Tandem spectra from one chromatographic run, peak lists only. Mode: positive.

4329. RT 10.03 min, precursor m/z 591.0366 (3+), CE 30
mass: 124.0807, 133.0860, 155.0992, 177.1123, 199.1254, 221.1387, 229.6519, 243.1516, 265.1648, 343.1660
Relative: 11, 100, 13, 52, 17, 31, 13, 14, 9, 22

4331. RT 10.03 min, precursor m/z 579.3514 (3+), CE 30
mass: 124.0807, 131.0703, 133.0859, 146.0937, 155.0991, 164.1044, 177.1123, 199.1254, 221.1386, 243.1517
Relative: 18, 7, 100, 10, 16, 8, 60, 25, 29, 8

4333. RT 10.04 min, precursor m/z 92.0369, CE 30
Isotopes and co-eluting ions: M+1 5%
mass: 52.0189, 63.0846, 89.0021, 90.0008
Relative: 94, 27, 100, 27

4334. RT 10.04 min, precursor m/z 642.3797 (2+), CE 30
mass: 89.0597, 103.0389, 117.0545, 131.0698, 133.0858, 177.1121, 205.1071, 221.1384, 633.8673, 642.3809
Relative: 100, 67, 38, 14, 66, 23, 11, 8, 15, 81

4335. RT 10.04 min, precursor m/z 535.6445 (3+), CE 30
mass: 124.0802, 129.0544, 131.0699, 133.0859, 146.0937, 147.0649, 175.0964, 177.1122, 221.1387, 299.0620
Relative: 17, 14, 20, 100, 13, 13, 18, 38, 30, 18

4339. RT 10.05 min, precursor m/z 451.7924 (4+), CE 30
mass: 133.0858, 146.0938, 155.0990, 177.1122, 193.0497, 199.1254, 221.1386, 229.6523, 237.0763, 243.1518
Relative: 100, 13, 14, 65, 15, 27, 38, 12, 13, 18

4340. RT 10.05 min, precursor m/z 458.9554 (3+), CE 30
mass: 102.0674, 117.0543, 124.0807, 133.0858, 177.1122, 199.1251, 221.1385, 237.0760, 243.1516, 251.6637
Relative: 19, 12, 12, 100, 55, 17, 30, 18, 17, 9

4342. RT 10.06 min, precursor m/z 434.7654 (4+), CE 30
mass: 124.0806, 133.0859, 146.0938, 155.0990, 164.1044, 168.1072, 177.1122, 199.1252, 221.1385, 283.1754
Relative: 23, 100, 16, 15, 7, 7, 52, 18, 17, 7

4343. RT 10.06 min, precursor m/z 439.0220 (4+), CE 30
mass: 124.0806, 133.0858, 146.0938, 155.0991, 177.1122, 199.1254, 221.1385, 243.1514, 265.1649, 283.1748
Relative: 20, 100, 13, 19, 58, 23, 27, 11, 8, 8

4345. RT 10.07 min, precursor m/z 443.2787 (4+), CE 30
mass: 124.0807, 133.0859, 146.0941, 155.0992, 177.1123, 199.1253, 221.1386, 243.1517, 354.2516, 372.2626
Relative: 20, 100, 8, 15, 63, 24, 39, 13, 14, 9

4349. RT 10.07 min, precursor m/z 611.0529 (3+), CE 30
mass: 133.0858, 177.1121, 199.1253, 221.1386, 229.6520, 243.1515, 251.6646, 273.6778, 605.3778, 605.7129
Relative: 100, 50, 17, 30, 14, 14, 12, 10, 18, 16

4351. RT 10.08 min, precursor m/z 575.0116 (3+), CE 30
mass: 124.0807, 129.0545, 131.0703, 133.0859, 155.0992, 177.1122, 199.1252, 221.1387, 243.1516, 265.1651
Relative: 11, 9, 15, 100, 12, 50, 19, 29, 14, 9

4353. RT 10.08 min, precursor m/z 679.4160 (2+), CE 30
mass: 117.0545, 133.0858, 177.1122, 205.1072, 221.1387, 243.6495, 656.9073, 670.9036, 671.4072, 679.4166
Relative: 15, 100, 36, 16, 14, 11, 12, 22, 12, 77

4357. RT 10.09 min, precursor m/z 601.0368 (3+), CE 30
mass: 124.0806, 131.0702, 133.0859, 147.0652, 177.1122, 199.1251, 221.1384, 243.1516, 589.3588, 589.6921
Relative: 13, 19, 100, 14, 49, 13, 25, 15, 18, 15

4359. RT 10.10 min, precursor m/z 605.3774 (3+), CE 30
mass: 131.0702, 133.0859, 155.0989, 177.1122, 199.1253, 221.1387, 229.6519, 243.1515, 251.6646, 265.1642
Relative: 8, 100, 11, 52, 18, 28, 12, 12, 10, 8

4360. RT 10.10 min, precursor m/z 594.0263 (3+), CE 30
mass: 124.0807, 131.0703, 133.0858, 146.0938, 155.0990, 177.1121, 199.1252, 221.1386, 243.1516, 283.1753
Relative: 18, 8, 100, 11, 21, 60, 29, 31, 9, 7

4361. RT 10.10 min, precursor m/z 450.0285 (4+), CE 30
mass: 124.0807, 133.0858, 146.0938, 155.0990, 177.1122, 199.1253, 221.1386, 243.1522, 265.1652, 283.1756
Relative: 22, 100, 15, 17, 56, 24, 33, 13, 9, 7

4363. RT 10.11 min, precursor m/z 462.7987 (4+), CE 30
mass: 133.0859, 146.0938, 155.0991, 177.1123, 199.1255, 221.1387, 229.6518, 243.1517, 251.6646, 265.1649
Relative: 100, 10, 13, 59, 20, 34, 8, 14, 7, 9

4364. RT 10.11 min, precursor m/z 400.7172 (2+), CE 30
mass: 88.0233, 89.0598, 110.0363, 133.0861, 193.0496, 273.1336, 281.1019, 295.1465, 325.1284, 369.1554
Relative: 18, 42, 100, 16, 22, 16, 17, 29, 19, 16

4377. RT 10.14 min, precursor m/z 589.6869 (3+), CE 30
mass: 124.0807, 131.0704, 133.0859, 146.0936, 155.0990, 175.0967, 177.1122, 199.1253, 221.1387, 243.1517
Relative: 15, 16, 100, 9, 13, 10, 56, 19, 33, 15

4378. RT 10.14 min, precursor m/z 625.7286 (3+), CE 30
mass: 133.0859, 177.1123, 199.1256, 221.1387, 229.6519, 243.1519, 251.6650, 620.0544, 620.3889, 625.7297
Relative: 100, 50, 16, 31, 15, 14, 15, 27, 17, 12

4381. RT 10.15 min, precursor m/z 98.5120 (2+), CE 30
mass: 55.0548, 69.8543, 70.0658, 71.0497, 79.0544, 81.0702, 87.0041, 113.9635, 123.4466, 131.9741
Relative: 15, 9, 10, 9, 34, 100, 24, 11, 8, 13

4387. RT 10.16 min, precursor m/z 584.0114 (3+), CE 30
mass: 124.0806, 131.0702, 133.0858, 146.0937, 155.0991, 175.0965, 177.1121, 199.1252, 221.1386, 243.1513
Relative: 18, 14, 100, 11, 15, 9, 54, 24, 29, 9

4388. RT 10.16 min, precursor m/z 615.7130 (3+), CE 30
mass: 131.0702, 133.0858, 147.0652, 177.1121, 199.1252, 221.1385, 243.1513, 604.0346, 604.3685, 615.7135
Relative: 14, 100, 11, 52, 14, 26, 11, 22, 15, 18

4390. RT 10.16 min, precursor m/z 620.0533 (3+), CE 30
mass: 133.0858, 155.0990, 177.1121, 199.1251, 221.1386, 229.6516, 243.1515, 251.6647, 265.1646, 273.6779
Relative: 100, 11, 50, 16, 35, 13, 14, 13, 10, 8

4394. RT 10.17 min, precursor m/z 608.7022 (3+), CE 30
mass: 131.0701, 133.0858, 146.0939, 155.0990, 168.1069, 177.1121, 199.1252, 221.1386, 243.1516, 283.1752
Relative: 7, 100, 11, 19, 7, 64, 31, 31, 12, 8

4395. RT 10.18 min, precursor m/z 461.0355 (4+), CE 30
mass: 133.0858, 146.0938, 155.0990, 177.1121, 193.0496, 199.1252, 221.1385, 237.0757, 243.1516, 265.1646
Relative: 100, 14, 20, 62, 10, 26, 33, 10, 14, 8

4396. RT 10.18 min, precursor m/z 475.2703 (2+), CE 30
mass: 73.0289, 87.0441, 89.0597, 102.0675, 133.0858, 149.0234, 177.1120, 193.0495, 194.0528, 237.0757
Relative: 14, 14, 80, 8, 45, 29, 16, 100, 9, 64

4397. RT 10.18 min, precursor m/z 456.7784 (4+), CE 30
mass: 133.0858, 134.0892, 146.0938, 155.0990, 164.1043, 168.1070, 177.1121, 199.1251, 221.1386, 283.1751
Relative: 100, 5, 15, 18, 7, 9, 61, 18, 20, 8

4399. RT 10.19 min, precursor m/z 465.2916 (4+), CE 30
mass: 133.0858, 146.0937, 155.0991, 168.1070, 177.1121, 199.1252, 221.1386, 229.6517, 243.1515, 265.1645
Relative: 100, 12, 17, 7, 60, 26, 36, 7, 16, 11

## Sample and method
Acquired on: Thermo Scientific Q Exactive Plus
